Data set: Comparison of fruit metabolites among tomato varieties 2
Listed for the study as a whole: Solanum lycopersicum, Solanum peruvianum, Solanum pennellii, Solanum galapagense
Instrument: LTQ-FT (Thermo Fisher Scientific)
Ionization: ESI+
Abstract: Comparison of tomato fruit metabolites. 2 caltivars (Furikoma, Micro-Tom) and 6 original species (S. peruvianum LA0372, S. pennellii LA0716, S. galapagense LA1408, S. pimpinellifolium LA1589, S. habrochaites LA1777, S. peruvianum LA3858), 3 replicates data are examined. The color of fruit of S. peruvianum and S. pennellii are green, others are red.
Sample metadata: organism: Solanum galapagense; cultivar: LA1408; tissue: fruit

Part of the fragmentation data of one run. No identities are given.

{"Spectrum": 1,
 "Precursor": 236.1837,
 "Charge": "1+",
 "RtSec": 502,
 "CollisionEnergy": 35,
 "mz": [150.9389, 152.0107, 166.1799, 172.1431, 173.1473, 175.9552, 177.2201, 190.0918, 190.9517, 204.0790, 208.1739, 218.1292, 221.1494],
 "y": [78, 11, 999, 66, 24, 253, 47, 341, 34, 67, 123, 145, 42]}

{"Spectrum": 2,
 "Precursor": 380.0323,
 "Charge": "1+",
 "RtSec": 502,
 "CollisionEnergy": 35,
 "mz": [311.9975],
 "y": [999]}

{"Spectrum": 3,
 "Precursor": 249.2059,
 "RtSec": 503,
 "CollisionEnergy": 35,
 "mz": [101.1163, 115.0419, 117.1015, 132.9926, 159.1671, 173.0310, 175.1183, 189.1324, 193.1591, 231.0680],
 "y": [57, 322, 113, 22, 10, 999, 67, 15, 16, 77]}

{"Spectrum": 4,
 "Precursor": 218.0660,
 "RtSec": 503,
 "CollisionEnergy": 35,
 "mz": [84.0430, 100.0873, 122.0217, 128.0220, 140.0826, 143.9188, 158.2035, 172.1436, 173.9649, 176.1795, 177.0894, 183.2345, 190.1385, 200.1909, 201.1002, 203.1348],
 "y": [35, 51, 130, 223, 65, 25, 164, 518, 90, 423, 44, 91, 361, 999, 181, 17]}

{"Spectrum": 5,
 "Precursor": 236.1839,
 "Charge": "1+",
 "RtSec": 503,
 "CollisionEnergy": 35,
 "mz": [86.1090, 87.1025, 176.0543, 189.9446, 218.0363],
 "y": [999, 593, 15, 20, 19]}

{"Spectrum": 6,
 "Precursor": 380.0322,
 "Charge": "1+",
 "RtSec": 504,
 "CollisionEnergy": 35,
 "mz": [311.9366],
 "y": [999]}

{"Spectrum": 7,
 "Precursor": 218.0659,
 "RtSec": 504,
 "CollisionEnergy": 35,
 "mz": [86.0290, 104.8784, 116.9283, 121.0655, 128.0779, 138.1415, 153.9997, 156.0216, 158.1710, 161.1583, 162.1078, 172.2049, 173.1465, 173.9566, 176.0819, 177.0629, 182.0651, 183.0477, 184.1380, 186.1828, 188.0838, 190.0782, 191.0473, 200.2466, 201.1775, 203.1719],
 "y": [22, 42, 50, 21, 56, 54, 262, 114, 131, 28, 17, 357, 29, 101, 49, 75, 25, 28, 66, 72, 34, 113, 23, 999, 47, 20]}

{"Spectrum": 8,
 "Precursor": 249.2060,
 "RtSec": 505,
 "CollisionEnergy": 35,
 "mz": [101.0843, 114.9816, 117.1139, 133.0968, 173.0080, 175.0771, 189.1977, 191.1266, 231.0240],
 "y": [71, 360, 140, 12, 999, 98, 16, 17, 85]}

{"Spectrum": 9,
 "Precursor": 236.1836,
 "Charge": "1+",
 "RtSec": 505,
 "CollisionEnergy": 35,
 "mz": [81.0970, 122.0637, 162.0769, 166.1583, 176.1049, 178.0304, 180.2014, 190.0583, 195.1545, 208.1674, 218.0188, 218.8960, 221.1914],
 "y": [10, 24, 13, 999, 125, 40, 41, 158, 43, 64, 178, 18, 16]}

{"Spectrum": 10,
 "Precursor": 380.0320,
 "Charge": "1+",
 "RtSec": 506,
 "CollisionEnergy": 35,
 "mz": [312.0060],
 "y": [999]}

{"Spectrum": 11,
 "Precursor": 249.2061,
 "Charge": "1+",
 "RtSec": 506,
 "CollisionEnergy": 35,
 "mz": [101.0793, 115.0218, 117.1105, 132.9790, 135.0404, 173.0254, 175.1263, 189.1498, 191.0780, 193.1501, 203.1689, 231.0472],
 "y": [94, 329, 139, 13, 15, 999, 92, 25, 13, 20, 15, 96]}

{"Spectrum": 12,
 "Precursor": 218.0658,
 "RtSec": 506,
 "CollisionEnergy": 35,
 "mz": [116.1458, 134.0571, 136.1066, 148.0284, 154.0968, 158.1775, 162.0541, 172.1901, 173.1323, 174.1536, 177.1366, 182.0943, 189.1676, 190.0151, 191.2196, 200.0694, 201.0524, 209.0529],
 "y": [84, 120, 40, 42, 573, 37, 57, 714, 42, 203, 149, 128, 51, 260, 38, 999, 175, 104]}

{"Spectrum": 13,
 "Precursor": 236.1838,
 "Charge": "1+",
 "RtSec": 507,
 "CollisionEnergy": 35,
 "mz": [86.1228, 166.1447, 176.0365, 208.1468, 218.0970],
 "y": [999, 54, 17, 11, 19]}

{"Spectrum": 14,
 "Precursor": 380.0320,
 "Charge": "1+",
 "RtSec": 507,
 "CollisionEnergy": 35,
 "mz": [311.9677],
 "y": [999]}

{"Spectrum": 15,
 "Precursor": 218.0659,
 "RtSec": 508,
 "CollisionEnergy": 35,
 "mz": [96.9546, 111.0519, 114.1503, 121.1414, 129.9748, 136.1478, 144.1579, 154.1074, 156.0045, 162.0723, 176.9813, 181.0108, 190.1110, 197.1695, 199.0292, 200.2296, 201.2320, 206.0510],
 "y": [23, 16, 30, 26, 23, 58, 19, 423, 22, 13, 186, 48, 407, 39, 30, 999, 155, 48]}

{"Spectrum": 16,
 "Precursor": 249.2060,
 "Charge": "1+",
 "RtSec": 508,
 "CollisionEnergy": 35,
 "mz": [101.1102, 117.1234, 132.9611, 173.1101, 174.9920, 189.1184, 193.1626, 202.9991, 231.0054],
 "y": [66, 153, 14, 999, 92, 29, 20, 14, 99]}

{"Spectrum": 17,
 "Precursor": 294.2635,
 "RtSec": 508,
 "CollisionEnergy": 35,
 "mz": [173.0635, 177.1310, 198.0955, 249.1156, 276.1438],
 "y": [22, 22, 11, 999, 14]}

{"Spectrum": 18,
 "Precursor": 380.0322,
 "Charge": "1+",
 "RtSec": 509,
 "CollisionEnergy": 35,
 "mz": [311.9241],
 "y": [999]}

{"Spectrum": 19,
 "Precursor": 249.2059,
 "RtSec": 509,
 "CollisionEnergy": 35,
 "mz": [115.0775, 117.1160, 133.1228, 159.0602, 173.0940, 174.9303, 189.1048, 191.0437, 193.1101, 231.1542],
 "y": [306, 145, 14, 17, 999, 79, 30, 13, 17, 90]}

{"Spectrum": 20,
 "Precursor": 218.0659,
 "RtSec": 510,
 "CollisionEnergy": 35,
 "mz": [96.1153, 121.0253, 128.0675, 141.1576, 142.0652, 144.1877, 154.1714, 156.0905, 172.2096, 175.8934, 176.9702, 181.9710, 186.0566, 187.9443, 190.0763, 195.0517, 200.2061],
 "y": [57, 33, 31, 15, 12, 52, 325, 137, 522, 82, 163, 269, 65, 18, 108, 65, 999]}

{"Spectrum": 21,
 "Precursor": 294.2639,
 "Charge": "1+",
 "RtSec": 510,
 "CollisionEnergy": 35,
 "mz": [173.0779, 177.1314, 198.1412, 206.1735, 249.0638, 276.0623],
 "y": [25, 10, 11, 10, 999, 11]}

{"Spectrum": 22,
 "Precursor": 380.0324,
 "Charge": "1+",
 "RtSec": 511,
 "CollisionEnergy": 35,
 "mz": [311.9511],
 "y": [999]}

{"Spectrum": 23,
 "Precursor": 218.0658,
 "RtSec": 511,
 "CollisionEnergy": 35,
 "mz": [69.0837, 108.0219, 121.9140, 128.0756, 138.0384, 146.0517, 154.1326, 156.1400, 158.1246, 161.9078, 162.9651, 169.9976, 172.9206, 174.0335, 177.1464, 181.1758, 182.2156, 183.1679, 188.0964, 188.9051, 190.1916, 194.8058, 197.0296, 200.1108, 201.2126, 209.1281],
 "y": [44, 12, 21, 89, 23, 37, 416, 168, 70, 143, 35, 14, 81, 23, 131, 82, 68, 28, 94, 47, 253, 11, 163, 999, 185, 92]}

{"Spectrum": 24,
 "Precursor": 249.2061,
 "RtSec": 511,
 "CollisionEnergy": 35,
 "mz": [101.1393, 115.0984, 117.1334, 132.9909, 135.0663, 173.0683, 174.9484, 177.0046, 189.1580, 203.0004, 213.1749, 231.0982],
 "y": [35, 286, 140, 21, 19, 999, 65, 11, 28, 14, 15, 103]}

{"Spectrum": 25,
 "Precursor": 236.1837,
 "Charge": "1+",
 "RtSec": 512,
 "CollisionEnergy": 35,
 "mz": [86.1222, 166.1660, 176.1331, 180.2302, 217.9086],
 "y": [999, 64, 14, 11, 10]}

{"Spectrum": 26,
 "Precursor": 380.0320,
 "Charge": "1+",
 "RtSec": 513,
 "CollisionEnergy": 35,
 "mz": [311.9381],
 "y": [999]}

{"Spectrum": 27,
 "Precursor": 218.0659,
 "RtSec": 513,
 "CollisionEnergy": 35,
 "mz": [128.0331, 136.0953, 143.1162, 147.1418, 154.0501, 155.0982, 157.1992, 159.1021, 172.1747, 173.1449, 176.1314, 176.9558, 182.1625, 183.1255, 188.0757, 190.0505, 194.9453, 200.1190, 201.2075, 209.1378, 215.9991],
 "y": [53, 23, 12, 90, 558, 62, 109, 65, 603, 183, 250, 120, 77, 118, 129, 421, 24, 999, 233, 26, 42]}

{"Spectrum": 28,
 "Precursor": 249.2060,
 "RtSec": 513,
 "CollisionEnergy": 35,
 "mz": [115.0146, 117.0863, 133.1405, 135.0540, 159.0721, 173.0030, 175.0524, 189.1546, 191.1894, 193.2372, 231.0768],
 "y": [362, 163, 11, 10, 18, 999, 96, 30, 22, 13, 87]}

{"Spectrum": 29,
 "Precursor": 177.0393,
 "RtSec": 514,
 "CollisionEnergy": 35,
 "mz": [129.0551, 141.0072, 159.0667],
 "y": [69, 999, 34]}

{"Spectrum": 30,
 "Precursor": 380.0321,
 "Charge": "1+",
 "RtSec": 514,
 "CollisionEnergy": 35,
 "mz": [311.9619],
 "y": [999]}

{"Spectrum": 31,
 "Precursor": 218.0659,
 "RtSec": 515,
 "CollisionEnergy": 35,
 "mz": [105.9963, 123.0925, 132.0283, 133.0037, 145.0858, 146.1765, 154.1722, 155.0811, 156.1196, 158.0621, 160.0124, 169.9834, 172.2086, 174.0900, 176.2259, 176.9588, 180.0359, 181.9617, 190.0825, 200.1471, 201.0185, 203.2068],
 "y": [55, 49, 19, 35, 83, 25, 520, 29, 184, 91, 93, 59, 504, 83, 212, 198, 64, 19, 370, 999, 12, 55]}

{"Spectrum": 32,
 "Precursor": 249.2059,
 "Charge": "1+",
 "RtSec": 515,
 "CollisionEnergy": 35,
 "mz": [101.0411, 115.0318, 117.1157, 173.0514, 174.9963, 193.0785, 231.0592],
 "y": [50, 337, 142, 999, 68, 19, 63]}

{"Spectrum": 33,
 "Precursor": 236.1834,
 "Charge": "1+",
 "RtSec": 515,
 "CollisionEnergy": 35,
 "mz": [86.0892, 87.1187, 166.1222, 176.2009, 190.1645, 208.1796, 218.0081],
 "y": [999, 568, 59, 13, 12, 11, 13]}

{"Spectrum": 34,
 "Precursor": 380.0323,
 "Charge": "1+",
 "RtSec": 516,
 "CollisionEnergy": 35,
 "mz": [311.9347],
 "y": [999]}

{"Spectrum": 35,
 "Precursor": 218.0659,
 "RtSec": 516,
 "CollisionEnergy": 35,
 "mz": [80.9867, 88.0938, 121.0074, 145.1322, 154.1695, 155.1980, 156.1945, 158.0631, 162.1487, 171.1458, 172.1346, 176.0033, 177.1319, 181.1203, 182.0665, 190.1498, 194.1037, 200.2525, 201.1381],
 "y": [83, 51, 76, 61, 769, 95, 109, 41, 25, 75, 817, 152, 137, 64, 191, 402, 183, 999, 225]}

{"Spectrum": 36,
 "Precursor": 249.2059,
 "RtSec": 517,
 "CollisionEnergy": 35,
 "mz": [101.1201, 117.1333, 133.1374, 159.1764, 173.0686, 174.9322, 177.2082, 189.2312, 191.0822, 193.1410, 203.1901, 231.0558],
 "y": [83, 147, 10, 16, 999, 78, 10, 26, 21, 22, 12, 105]}

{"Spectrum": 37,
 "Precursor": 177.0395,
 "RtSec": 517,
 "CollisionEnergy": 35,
 "mz": [95.1098, 129.0943, 141.0613, 158.9164],
 "y": [34, 51, 999, 34]}

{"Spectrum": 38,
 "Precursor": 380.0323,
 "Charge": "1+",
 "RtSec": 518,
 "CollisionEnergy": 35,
 "mz": [311.9258],
 "y": [999]}

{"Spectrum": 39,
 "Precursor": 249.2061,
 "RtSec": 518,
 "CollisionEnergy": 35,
 "mz": [114.9477, 117.0310, 133.0041, 135.0289, 173.1947, 175.2054, 191.1525, 230.9721],
 "y": [380, 122, 17, 10, 999, 61, 21, 93]}

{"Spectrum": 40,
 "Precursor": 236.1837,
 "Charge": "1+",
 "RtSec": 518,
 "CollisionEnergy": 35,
 "mz": [146.0723, 147.9895, 150.9634, 162.1924, 163.1014, 166.1581, 172.0648, 176.0013, 179.1046, 180.1835, 190.0638, 193.8478, 207.1774, 208.1508, 218.1227, 219.0643, 221.1509],
 "y": [29, 10, 61, 24, 24, 999, 26, 80, 90, 172, 237, 16, 22, 215, 212, 35, 59]}
